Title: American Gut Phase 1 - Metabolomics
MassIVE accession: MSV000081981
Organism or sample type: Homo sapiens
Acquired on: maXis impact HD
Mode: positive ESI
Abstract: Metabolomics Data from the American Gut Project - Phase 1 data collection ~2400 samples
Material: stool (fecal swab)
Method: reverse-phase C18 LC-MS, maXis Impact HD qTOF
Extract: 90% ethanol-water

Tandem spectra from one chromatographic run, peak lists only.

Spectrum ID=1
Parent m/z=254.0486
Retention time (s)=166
126.043; 4
146.059; 3
149.004; 8
152.017; 4
153.019; 6
160.042; 4
161.042; 6
161.066; 4
163.066; 5
166.032; 14
174.062; 5
177.021; 8
178.046; 4
194.029; 35
195.026; 4
205.091; 5
231.021; 4
254.047; 100

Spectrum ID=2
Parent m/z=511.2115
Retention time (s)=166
156.074; 5
207.054; 5
251.082; 6
253.777; 4
259.073; 4
284.033; 4
304.034; 5
330.052; 5
331.172; 6
393.041; 5
397.078; 5
451.217; 12
453.145; 5
472.202; 5
475.807; 5
480.182; 5
509.222; 93
511.216; 100

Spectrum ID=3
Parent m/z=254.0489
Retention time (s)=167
107.046; 4
123.023; 8
127.071; 5
135.069; 3
148.025; 6
152.017; 12
157.992; 4
165.025; 5
166.026; 7
180.080; 7
181.065; 4
185.064; 7
189.033; 6
194.025; 27
196.066; 5
208.040; 6
211.150; 3
254.049; 100

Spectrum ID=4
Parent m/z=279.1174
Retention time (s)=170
138.033; 19
147.037; 75
148.040; 16
159.048; 13
160.047; 70
177.003; 30
179.000; 36
182.062; 68
183.079; 17
204.071; 28
205.015; 43
226.086; 27
227.103; 13
235.089; 41
249.044; 24
257.106; 28
274.937; 13
279.116; 100

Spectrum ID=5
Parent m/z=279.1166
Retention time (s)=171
89.056; 29
116.063; 21
134.092; 22
146.041; 32
147.039; 100
152.060; 22
159.044; 22
160.049; 88
163.025; 38
178.999; 41
182.060; 46
196.085; 28
204.002; 24
226.244; 27
235.093; 33
248.036; 25
249.039; 51
279.118; 89

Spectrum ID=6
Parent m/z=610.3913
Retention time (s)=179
87.043; 3
89.060; 25
133.086; 28
177.113; 11
221.139; 3
591.358; 44
592.362; 12
593.363; 3
608.385; 100
610.390; 7

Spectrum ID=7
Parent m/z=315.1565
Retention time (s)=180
89.060; 3
133.084; 3
161.064; 2
163.028; 3
166.092; 2
174.073; 2
177.117; 2
205.093; 3
207.054; 5
218.099; 4
233.074; 3
240.111; 2
251.079; 6
271.136; 2
277.096; 4
278.099; 2
293.143; 8
315.157; 100

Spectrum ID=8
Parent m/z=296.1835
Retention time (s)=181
80.055; 28
87.041; 8
88.990; 7
89.059; 100
90.068; 7
91.077; 8
102.069; 15
124.082; 31
124.110; 11
133.085; 60
146.092; 17
155.064; 7
155.102; 15
177.109; 22
178.116; 9
221.138; 7
223.151; 7
292.920; 11

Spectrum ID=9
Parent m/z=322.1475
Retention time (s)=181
85.030; 8
126.091; 8
138.094; 9
144.988; 8
151.067; 8
159.053; 8
164.069; 10
168.058; 9
181.041; 9
190.071; 9
205.096; 14
214.029; 8
218.105; 10
223.845; 8
272.105; 10
274.150; 9
285.145; 10
322.148; 100

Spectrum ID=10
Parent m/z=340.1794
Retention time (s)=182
89.060; 3
133.087; 1
142.032; 1
144.078; 1
337.174; 1
337.668; 1
338.171; 3
338.677; 1
340.179; 100

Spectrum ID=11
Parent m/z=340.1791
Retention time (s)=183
89.058; 1
134.085; 1
144.074; 1
166.094; 1
185.037; 1
209.065; 1
337.171; 1
337.674; 1
338.173; 3
340.179; 100

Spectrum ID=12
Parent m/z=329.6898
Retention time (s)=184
89.059; 100
133.086; 80
133.154; 4
144.078; 41
166.089; 58
171.037; 4
173.080; 6
175.089; 5
177.112; 20
188.103; 58
210.116; 16
221.138; 14
239.153; 8
264.138; 4
265.165; 6
279.071; 4
283.178; 11
329.687; 8

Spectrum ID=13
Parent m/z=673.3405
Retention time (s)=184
613.343; 9
614.339; 5
671.348; 100
673.344; 44

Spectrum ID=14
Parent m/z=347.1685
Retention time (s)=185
89.058; 4
123.039; 4
133.088; 5
148.040; 3
161.068; 6
182.063; 7
194.056; 3
201.106; 3
228.092; 3
235.115; 4
248.037; 3
248.101; 4
261.862; 4
281.841; 7
318.126; 4
345.171; 13
345.668; 4
347.171; 100

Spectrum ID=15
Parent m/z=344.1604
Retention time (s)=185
89.061; 24
103.076; 10
132.104; 14
132.907; 13
133.087; 12
144.078; 18
147.038; 10
163.074; 10
168.057; 13
182.047; 14
195.098; 11
225.061; 14
251.085; 10
290.857; 13
293.150; 10
342.220; 16
342.269; 10
344.159; 100

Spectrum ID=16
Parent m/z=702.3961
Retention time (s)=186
701.393; 100
702.286; 1
702.396; 34

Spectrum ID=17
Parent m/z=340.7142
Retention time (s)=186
80.055; 17
87.044; 5
89.059; 98
90.062; 3
102.068; 26
107.069; 3
111.073; 7
124.081; 25
133.086; 100
134.090; 5
146.095; 9
155.100; 30
164.107; 7
177.112; 43
178.115; 3
199.125; 10
221.139; 6
265.165; 3

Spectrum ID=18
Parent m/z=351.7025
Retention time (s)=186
89.060; 100
90.063; 6
107.071; 4
122.065; 3
133.086; 64
134.088; 5
144.077; 65
166.091; 54
175.096; 9
177.111; 20
178.117; 5
188.104; 33
210.116; 8
221.139; 7
222.142; 3
232.126; 3
283.174; 5
303.139; 3

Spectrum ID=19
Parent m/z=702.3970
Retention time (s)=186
701.393; 100
702.397; 34

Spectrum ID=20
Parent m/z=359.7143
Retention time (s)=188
89.059; 100
133.087; 70
144.077; 39
155.098; 9
166.090; 70
173.079; 11
174.073; 10
177.111; 57
188.104; 56
210.113; 17
232.132; 13
251.080; 12
254.144; 16
277.098; 15
337.171; 22
337.680; 10
351.202; 39
351.705; 19

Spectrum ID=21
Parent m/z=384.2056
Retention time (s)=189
89.060; 5
133.085; 6
134.089; 1
144.077; 3
166.092; 3
177.113; 2
188.103; 3
210.115; 3
221.140; 1
232.128; 2
252.088; 1
254.141; 1
359.685; 1
373.218; 2
373.715; 2
381.697; 6
382.199; 5
384.206; 100

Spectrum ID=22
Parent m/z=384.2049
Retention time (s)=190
89.059; 6
122.068; 1
133.086; 4
134.089; 1
144.078; 2
166.091; 4
177.112; 2
178.115; 1
188.103; 3
189.043; 1
210.115; 1
221.137; 1
254.141; 1
373.214; 2
373.721; 1
381.701; 4
382.199; 4
384.206; 100

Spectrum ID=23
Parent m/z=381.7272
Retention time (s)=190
89.060; 100
90.062; 9
107.069; 11
133.086; 87
134.092; 13
144.078; 58
166.090; 58
177.112; 42
188.105; 32
210.117; 30
221.140; 13
232.130; 23
233.072; 13
254.143; 15
351.199; 9
362.729; 10
373.216; 51
373.714; 19

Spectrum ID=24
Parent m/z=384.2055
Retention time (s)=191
89.060; 5
90.062; 1
133.086; 5
134.089; 1
144.077; 3
166.092; 6
177.113; 2
188.103; 3
199.095; 1
210.118; 2
219.118; 1
221.146; 1
359.685; 1
373.216; 4
373.715; 2
381.701; 5
382.200; 2
384.205; 100

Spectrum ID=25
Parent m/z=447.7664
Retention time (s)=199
87.043; 12
89.059; 73
124.084; 11
133.086; 100
144.079; 49
166.089; 47
177.114; 39
188.105; 35
210.118; 32
221.139; 19
232.128; 26
254.144; 12
265.171; 9
276.160; 15
436.774; 12
439.257; 71
439.758; 50
440.268; 9

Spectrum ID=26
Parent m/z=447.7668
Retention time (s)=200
89.060; 70
133.086; 100
144.077; 23
166.089; 41
177.114; 48
188.103; 59
210.116; 32
221.142; 19
232.128; 23
243.152; 10
254.146; 17
265.166; 10
283.175; 12
298.175; 11
298.673; 10
428.762; 19
439.257; 37
439.759; 19

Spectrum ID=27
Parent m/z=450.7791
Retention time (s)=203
87.043; 5
89.060; 59
90.062; 5
102.067; 5
117.092; 6
124.081; 17
133.085; 100
134.092; 8
146.095; 12
155.099; 37
177.113; 68
178.115; 11
195.121; 6
199.126; 16
200.128; 5
221.138; 13
239.155; 5
243.152; 5

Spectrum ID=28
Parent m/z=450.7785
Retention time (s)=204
87.042; 15
89.060; 87
102.066; 8
107.068; 6
111.074; 6
124.079; 18
131.069; 13
133.085; 100
134.089; 10
155.098; 17
168.100; 9
177.112; 68
199.127; 18
221.141; 19
256.823; 6
284.176; 6
432.477; 7
449.218; 7

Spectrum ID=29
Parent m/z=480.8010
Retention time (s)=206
80.055; 8
87.042; 23
89.060; 100
102.068; 11
103.037; 10
133.085; 70
147.081; 8
155.102; 23
166.090; 15
175.093; 24
177.114; 63
188.104; 28
199.121; 20
210.122; 9
221.141; 26
276.158; 10
283.172; 9
479.249; 14

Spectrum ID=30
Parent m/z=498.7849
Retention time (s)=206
89.059; 100
103.041; 77
131.074; 37
133.083; 60
166.091; 37
180.087; 24
199.128; 27
218.112; 28
221.142; 49
254.141; 33
349.185; 33
457.095; 25
470.573; 30
481.276; 39
490.269; 37
495.782; 30
496.275; 27
498.781; 56
